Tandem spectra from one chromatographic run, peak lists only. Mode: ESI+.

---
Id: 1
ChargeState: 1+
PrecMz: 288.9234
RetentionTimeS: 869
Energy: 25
mz: [90.9776,220.9355,271.1683,220.9609,229.1312,288.9246]
h: [100.0,53.4,1.5,1.1,1.1,1.0]

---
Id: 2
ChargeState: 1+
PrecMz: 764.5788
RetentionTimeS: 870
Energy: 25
mz: [102.1286,327.0876,417.3955,126.9791,363.8951]
h: [100.0,3.4,3.1,2.6,2.6]

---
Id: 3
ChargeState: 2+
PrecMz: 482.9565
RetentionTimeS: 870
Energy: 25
mz: [825.7677,482.9557,140.1441,283.1761,89.0606,133.0867,288.9230,177.1126,413.3861,91.7497,426.3942,278.8948,441.2970,228.9050,301.5533,783.7271,90.9775,159.9175,220.9349,228.9262,260.1412,108.0911]
h: [100.0,52.0,36.5,13.9,8.3,7.1,5.2,3.5,3.2,2.7,2.7,2.7,2.3,1.9,1.7,1.7,1.7,1.6,1.5,1.5,1.5,1.2]

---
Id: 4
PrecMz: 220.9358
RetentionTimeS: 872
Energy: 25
mz: [90.9776,203.1080,95.0505,175.1490,95.0868,161.1335,165.0554,203.1429,147.1175,133.1023,81.0707,123.1179,119.0860,137.0962,121.1015,161.0965]
h: [100.0,3.3,3.2,3.0,2.6,2.4,2.4,2.4,2.4,2.3,2.2,2.2,2.1,2.1,2.1,1.9]

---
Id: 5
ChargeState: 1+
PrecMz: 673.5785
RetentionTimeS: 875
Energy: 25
mz: [673.5778,144.8921,361.2771,450.1110,255.7753,369.3398,339.2896,438.4215]
h: [100.0,1.7,1.6,1.6,1.2,1.2,1.1,1.1]

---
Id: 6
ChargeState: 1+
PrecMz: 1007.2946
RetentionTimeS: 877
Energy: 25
mz: [301.5619,301.5220,78.6683,87.6513,193.7838,146.4774]
h: [100.0,45.3,44.4,38.9,32.7,28.3]

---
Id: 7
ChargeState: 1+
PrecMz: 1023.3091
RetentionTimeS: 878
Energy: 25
mz: [228.9045,1008.7583,235.0506,113.0674]
h: [100.0,61.0,51.5,49.7]

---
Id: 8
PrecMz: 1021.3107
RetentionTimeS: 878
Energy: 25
mz: [434.4115,118.8477,367.2863,524.3803]
h: [100.0,98.1,98.0,92.4]

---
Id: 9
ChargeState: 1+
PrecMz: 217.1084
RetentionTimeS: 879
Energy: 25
mz: [80.9487,217.1065,173.0816,155.0709,90.9775,111.0447,143.0710,129.0552,199.0969,133.1015,161.1328,161.0809,89.0603,83.0498,147.1167,101.0602,121.1016,97.0653,83.0860,79.0548,175.1492,157.0842,119.0861,125.0601,113.0606,81.0706,105.0707,189.1641]
h: [100.0,88.3,44.8,44.2,31.5,24.2,19.4,9.8,5.2,5.1,5.0,4.8,4.4,4.0,3.5,3.3,3.2,3.1,3.0,2.7,2.7,2.6,2.5,2.4,2.4,2.3,2.2,2.0]

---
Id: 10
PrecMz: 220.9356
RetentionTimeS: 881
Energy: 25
mz: [90.9775,161.0967,175.1128,175.1493,161.1330,109.1018,203.1796,127.1219,102.9064,81.0708,203.1075,95.0868,136.9544,147.1172]
h: [100.0,3.0,3.0,2.6,2.6,2.6,2.5,2.2,2.2,2.1,2.1,2.1,1.9,1.9]

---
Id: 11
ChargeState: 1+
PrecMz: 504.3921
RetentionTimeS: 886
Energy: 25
mz: [469.3550,313.2738,213.1125,231.1233,90.9772,282.0478,168.0193,209.1568]
h: [100.0,67.3,42.2,36.4,20.9,16.7,16.0,14.1]

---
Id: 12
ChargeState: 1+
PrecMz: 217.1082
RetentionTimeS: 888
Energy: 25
mz: [80.9487,217.1065,155.0708,173.0815,90.9775,111.0449,143.0709,129.0553,199.0964,161.0814,133.1015,89.0603,101.0603,125.0603,115.0757,147.1172,83.0497,95.0862,161.1324,135.1167,121.1019,81.0705,79.0550,108.9901,105.0703,97.0652,119.0858,83.0082]
h: [100.0,85.4,45.4,43.7,31.4,24.5,19.5,8.2,7.3,5.3,5.3,4.7,4.7,4.4,3.9,3.6,3.5,3.0,2.7,2.6,2.5,2.5,2.3,2.0,2.0,1.9,1.8,1.8]

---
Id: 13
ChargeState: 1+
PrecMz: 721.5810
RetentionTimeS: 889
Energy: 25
mz: [721.5812,397.2763,347.2944,719.1077,597.8733]
h: [100.0,100.0,4.6,2.5,2.5]

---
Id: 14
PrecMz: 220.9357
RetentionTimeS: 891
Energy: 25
mz: [90.9776,175.1128,81.0708,133.1022,179.1086,95.0863,203.1813,203.1086,109.1024,163.0758]
h: [100.0,4.1,3.2,3.0,2.9,2.8,2.6,2.6,2.5,2.1]

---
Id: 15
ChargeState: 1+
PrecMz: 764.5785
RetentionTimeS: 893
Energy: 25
mz: [102.1286,301.5560,301.5206,80.5109,110.9264,90.3963]
h: [100.0,5.6,2.5,1.9,1.7,1.4]

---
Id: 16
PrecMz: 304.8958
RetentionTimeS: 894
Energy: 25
mz: [90.9776,236.9082,229.8504,168.0244,144.8823]
h: [100.0,7.9,3.0,3.0,2.5]

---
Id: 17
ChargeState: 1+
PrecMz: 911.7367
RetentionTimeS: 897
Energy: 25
mz: [911.7276,823.6452,893.7224,781.5987,335.2199,599.4975,317.2077,771.6160,505.3502,637.4834,168.0007]
h: [100.0,71.6,27.2,20.2,9.7,4.9,4.3,4.3,4.2,4.0,3.3]

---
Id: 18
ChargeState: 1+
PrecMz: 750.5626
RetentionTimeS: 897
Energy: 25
mz: [88.1130,750.5615,703.5598,181.9801]
h: [100.0,5.4,3.6,2.9]

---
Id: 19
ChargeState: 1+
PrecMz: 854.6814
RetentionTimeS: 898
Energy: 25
mz: [580.5411,581.5421,552.5082,579.5345,228.9202,553.5107,551.5068,228.8449,371.7373,580.0185,628.9484,125.9031,110.9286,273.2212,75.1020,782.4647,109.1018,434.5076,300.7950,208.2506]
h: [100.0,63.0,55.1,45.3,30.2,28.5,25.8,22.2,20.9,19.5,19.3,18.5,18.2,17.5,16.7,16.6,16.2,15.7,15.5,15.2]

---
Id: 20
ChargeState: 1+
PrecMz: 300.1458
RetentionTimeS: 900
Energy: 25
mz: [300.1455,89.0606,265.1803,133.0862,81.0704,75.0342,265.2159,157.9890,89.0346]
h: [100.0,2.3,2.0,1.7,1.3,1.2,1.1,1.1,1.0]

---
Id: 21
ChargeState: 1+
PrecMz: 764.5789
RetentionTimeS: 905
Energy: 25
mz: [102.1286,267.2954,77.0321,147.9690]
h: [100.0,2.2,2.0,2.0]

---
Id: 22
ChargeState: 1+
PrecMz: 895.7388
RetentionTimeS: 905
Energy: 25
mz: [895.7375,613.4857,639.5027,319.2269,617.4553,376.0594,427.7572,589.2206,212.9306,597.4781,687.9060,136.9028]
h: [100.0,6.2,4.7,2.8,1.9,1.5,1.3,1.3,1.3,1.3,1.2,1.2]

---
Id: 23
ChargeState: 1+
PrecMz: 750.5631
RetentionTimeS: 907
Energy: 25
mz: [88.1130,405.0852,440.7177,521.8502]
h: [100.0,3.0,2.6,2.5]

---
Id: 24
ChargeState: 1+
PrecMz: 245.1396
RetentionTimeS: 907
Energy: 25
mz: [189.1132,245.1380,125.0970,97.1023,83.0865,227.1292,171.1024,161.1331,121.1019,107.0865,203.1286,175.1488,147.1184,81.0707,133.1022,143.0714,163.1482,175.0963,185.0822,79.0553,111.0441,163.8210,93.0708,182.9987,90.9775,121.9504,111.0807]
h: [100.0,94.7,85.7,40.9,25.9,24.4,17.7,14.2,13.2,12.5,11.5,11.3,11.1,10.9,10.0,9.6,9.5,9.0,8.6,8.4,7.9,7.8,7.3,7.3,7.2,7.1,7.0]

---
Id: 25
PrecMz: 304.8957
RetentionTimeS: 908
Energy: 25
mz: [90.9776,236.9077,80.9488,106.9512]
h: [100.0,7.6,3.1,2.6]

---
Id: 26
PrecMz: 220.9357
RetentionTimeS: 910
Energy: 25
mz: [90.9776,203.1799,81.0709,175.1115,133.1019,203.1082,95.0865,161.0971,123.0815,193.1230,119.0860,161.1324]
h: [100.0,3.8,3.8,3.6,3.4,3.0,3.0,2.8,2.6,2.3,2.3,2.2]

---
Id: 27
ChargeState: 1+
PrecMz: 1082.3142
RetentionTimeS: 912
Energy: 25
mz: [126.2107,231.3337,75.6030,123.0769,262.7524,145.5669]
h: [100.0,79.3,76.1,68.5,66.4,66.2]

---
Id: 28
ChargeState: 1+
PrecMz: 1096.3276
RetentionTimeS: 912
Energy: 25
mz: [717.8923,1091.0442,168.0294,138.1631,218.1291]
h: [100.0,94.2,84.9,84.5,83.2]

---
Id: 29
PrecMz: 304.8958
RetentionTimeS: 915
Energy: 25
mz: [90.9776,236.9089,80.9488,110.9236,180.0644]
h: [100.0,8.9,3.2,2.5,2.3]

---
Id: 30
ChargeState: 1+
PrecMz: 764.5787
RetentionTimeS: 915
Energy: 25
mz: [102.1287,424.4138,367.1216,451.1807]
h: [100.0,2.0,1.9,1.9]

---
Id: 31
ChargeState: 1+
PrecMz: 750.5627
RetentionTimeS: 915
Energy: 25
mz: [88.1130,477.3979,451.3771,453.3948,575.5077,603.5384,750.5714,260.8665,617.3656,230.8205,518.3649,294.1491,98.8931,347.9990,99.8850]
h: [100.0,6.3,5.5,5.2,3.7,3.6,3.2,2.8,2.7,2.7,2.7,2.5,2.4,2.4,2.1]

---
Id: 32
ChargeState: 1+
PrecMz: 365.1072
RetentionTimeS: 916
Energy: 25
mz: [365.1059,203.0530,90.9772,222.9458,230.7928,126.1133,96.8648,304.8792]
h: [100.0,4.3,3.6,1.6,1.3,1.3,1.3,1.1]

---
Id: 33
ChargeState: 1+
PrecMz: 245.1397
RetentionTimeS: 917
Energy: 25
mz: [245.1381,189.1131,125.0968,97.1022,227.1281,83.0863,203.1281,171.1019,107.0863,81.0708,111.0448,161.1337,111.0811,185.0808,175.1507,95.0863,175.0971,133.1022,143.0709,119.0860,143.1070,125.0605,109.1020,139.0767,163.1491,115.0756,193.1114]
h: [100.0,89.0,82.2,41.4,20.4,19.6,16.9,16.6,15.0,14.5,13.8,12.2,11.2,10.1,9.8,9.7,9.7,9.6,8.9,8.4,8.0,7.8,7.7,7.7,7.7,6.8,6.5]

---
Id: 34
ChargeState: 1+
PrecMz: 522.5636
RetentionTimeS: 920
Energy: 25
mz: [522.5627,230.0052,267.3129,138.9508,90.9776]
h: [100.0,0.9,0.6,0.6,0.5]

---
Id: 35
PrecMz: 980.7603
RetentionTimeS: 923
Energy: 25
mz: [291.2328,655.4946,347.2594,963.7356,299.0633,165.1276,355.0713,359.0293,239.0945,235.1711,291.1941,429.0894,225.0439,88.1131,329.2487,255.9957,554.6100,307.8614,141.0199,496.7538]
h: [100.0,22.6,19.5,10.3,8.9,4.8,4.5,3.8,3.6,3.0,2.8,2.6,2.6,2.4,2.1,1.7,1.6,1.6,1.5,1.4]

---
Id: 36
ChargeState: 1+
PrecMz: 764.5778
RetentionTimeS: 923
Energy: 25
mz: [102.1286,176.8581,589.1594,400.7575,91.9506,82.0286,91.8765,199.0514,144.8886]
h: [100.0,3.1,2.9,2.8,2.7,2.6,2.4,2.4,2.4]

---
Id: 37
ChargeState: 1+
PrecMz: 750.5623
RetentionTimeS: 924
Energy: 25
mz: [88.1130,750.5638,349.3767,227.9384,280.8371,356.0211]
h: [100.0,2.6,2.6,2.4,2.3,2.2]

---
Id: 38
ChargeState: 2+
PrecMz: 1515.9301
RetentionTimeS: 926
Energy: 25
mz: [1515.9302,899.4217,1235.6836,599.5059,1213.7119,619.1795,597.2010,301.5349,600.5134,797.4733,917.4355,168.4316,877.4404,461.2051,639.4957,99.9333,617.1471,897.4120,647.5113,224.8458,81.0708,601.5196,618.1609,95.0868,1196.2616,162.7139,465.1915,434.5640]
h: [100.0,91.0,14.3,11.7,8.5,7.8,6.9,5.9,5.1,4.8,4.6,3.6,3.1,2.6,2.5,2.5,2.2,1.9,1.7,1.7,1.4,1.4,1.4,1.3,1.3,1.2,1.2,1.1]

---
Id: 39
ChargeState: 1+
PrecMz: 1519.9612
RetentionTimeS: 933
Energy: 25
mz: [278.9414,895.4510,921.4657,599.5058,625.5200,1519.9666,296.9526,877.4392,903.4542,198.9755,602.5222,81.0710,601.5229,95.0866,461.2079,899.4169,648.5057,767.4558,741.4494,1239.7391,600.5082,900.4265,121.1020,109.1022,649.5164,263.2358,901.4127,123.1185]
h: [100.0,86.6,71.8,66.6,61.7,59.2,45.2,42.2,39.4,22.6,19.6,18.7,16.7,15.2,15.1,15.0,11.8,11.6,11.2,9.7,9.6,9.6,9.5,9.2,8.5,8.4,7.5,7.4]

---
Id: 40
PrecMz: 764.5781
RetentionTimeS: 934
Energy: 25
mz: [102.1286,491.4135,575.5071,467.4131,465.3948,603.5303,81.0707,549.4899,109.1017,239.2384,83.0861,270.7323,202.1494,86.0051,393.2787,276.7748,137.1329]
h: [100.0,14.3,12.3,8.6,5.9,2.8,2.7,2.5,2.2,2.1,1.9,1.7,1.7,1.7,1.7,1.7,1.6]

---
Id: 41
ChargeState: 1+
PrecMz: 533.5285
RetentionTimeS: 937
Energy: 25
mz: [533.5281,133.3759]
h: [100.0,1.1]

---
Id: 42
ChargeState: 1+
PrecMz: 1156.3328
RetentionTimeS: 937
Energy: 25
mz: [384.6058,78.6637,231.3352,91.6178]
h: [100.0,93.9,93.6,82.4]

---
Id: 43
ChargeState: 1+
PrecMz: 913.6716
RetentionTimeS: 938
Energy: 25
mz: [913.6672,845.6617,232.9261,464.8433]
h: [100.0,9.8,5.7,5.7]

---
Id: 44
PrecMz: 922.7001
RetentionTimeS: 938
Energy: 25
mz: [922.7076,666.4586,576.5060,81.0706,594.4584,639.4962,640.5015,577.5157,95.0861,646.4893,319.2251,672.5019,593.4568,492.3771,572.4730,822.8458,93.0708,596.4681,97.1017,79.0548,438.2844,128.9361,521.2988,109.1020,773.2180,121.1015,330.2060,102.1284]
h: [100.0,3.3,2.9,2.7,2.7,2.5,2.5,2.3,2.2,2.1,2.1,2.0,1.9,1.9,1.7,1.6,1.5,1.5,1.4,1.4,1.3,1.3,1.3,1.3,1.3,1.2,1.2,1.2]

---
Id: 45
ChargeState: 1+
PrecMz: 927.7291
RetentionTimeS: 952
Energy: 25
mz: [769.5986,927.7343,785.5948,881.7232,740.5964,656.5020,597.4877,102.1286,725.5733,461.3602,669.5100,741.6050,513.3551,575.5078,739.5840,683.5253,925.7029,545.3820,827.6384,533.3846,485.3606,505.3509,211.0952,195.1002,797.6279,529.3508,449.2872,767.5821]
h: [100.0,39.5,39.4,27.6,25.8,23.8,20.1,19.7,16.5,15.3,12.7,11.0,10.8,10.0,9.3,9.3,9.0,8.8,8.2,7.9,7.7,7.3,6.2,6.2,6.1,6.1,5.9,5.8]

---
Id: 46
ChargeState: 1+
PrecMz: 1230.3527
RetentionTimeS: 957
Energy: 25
mz: [144.8906,526.4781,873.6755,696.8224,153.1633]
h: [100.0,91.1,90.2,86.1,84.9]

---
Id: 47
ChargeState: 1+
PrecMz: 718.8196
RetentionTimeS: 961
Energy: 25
mz: [718.8190,79.8665,179.6960,79.8722]
h: [100.0,3.3,1.1,0.8]

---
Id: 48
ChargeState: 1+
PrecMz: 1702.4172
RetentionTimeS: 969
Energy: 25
mz: [875.7128,849.6970,876.7160,850.7009,595.4719,621.4881,573.4897,97.2984,599.5057,569.4547,94.4078,593.4543,571.4738,596.4736,597.4897,622.4888,901.7222,547.4730,301.5377,218.9163,81.0705]
h: [100.0,76.8,27.7,18.3,11.7,6.3,5.0,3.3,3.1,2.7,2.5,2.1,2.0,1.8,1.7,1.5,1.3,1.3,1.2,1.1,1.0]

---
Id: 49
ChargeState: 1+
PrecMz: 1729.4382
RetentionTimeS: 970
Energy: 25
mz: [875.7125,876.7158,901.7271,595.4724,621.4882,849.6982,900.7167,97.2984,573.4890,599.5063,902.7304,850.7000,899.7124,874.7031,218.9170,593.4542,596.4752]
h: [100.0,19.4,13.2,7.5,6.7,6.4,3.8,3.4,3.4,3.0,2.5,2.4,1.8,1.4,1.2,1.1,1.0]

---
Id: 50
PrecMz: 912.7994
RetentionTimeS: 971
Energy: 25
mz: [264.2697,584.5755,264.2406,88.1127,368.2491,583.0790,572.4744,173.8209,178.8107,281.0789,107.0876]
h: [100.0,33.3,7.1,6.3,6.0,5.7,5.5,5.5,5.4,5.1,4.5]

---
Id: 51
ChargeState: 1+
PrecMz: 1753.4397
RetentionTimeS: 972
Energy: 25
mz: [899.7127,875.7128,925.7289,900.7158,849.6956,876.7144,926.7317,643.4728,645.4872,571.4728,597.4885,901.7269,351.2306,873.7020,621.4878,99.9651,549.4891,595.4714,575.5079,850.6971,97.2985,301.5547,671.5080,669.4894,623.5087,573.4899,95.0864,619.4720]
h: [100.0,50.0,37.1,21.9,11.8,10.7,8.9,5.9,5.2,4.9,4.6,4.4,4.1,3.7,3.6,3.4,3.3,3.0,2.4,2.3,1.7,1.6,1.5,1.5,1.5,1.4,1.3,1.3]

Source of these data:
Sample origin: Mus musculus
Mass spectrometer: Thermo Q Exactive Plus Orbitrap
Material: liver
Method: positive mode, reversed phase C18
Genotype: LBP overexpression knock-in (LBP KI/KI)
Time: 16 weeks
Treatment: high-fat diet
This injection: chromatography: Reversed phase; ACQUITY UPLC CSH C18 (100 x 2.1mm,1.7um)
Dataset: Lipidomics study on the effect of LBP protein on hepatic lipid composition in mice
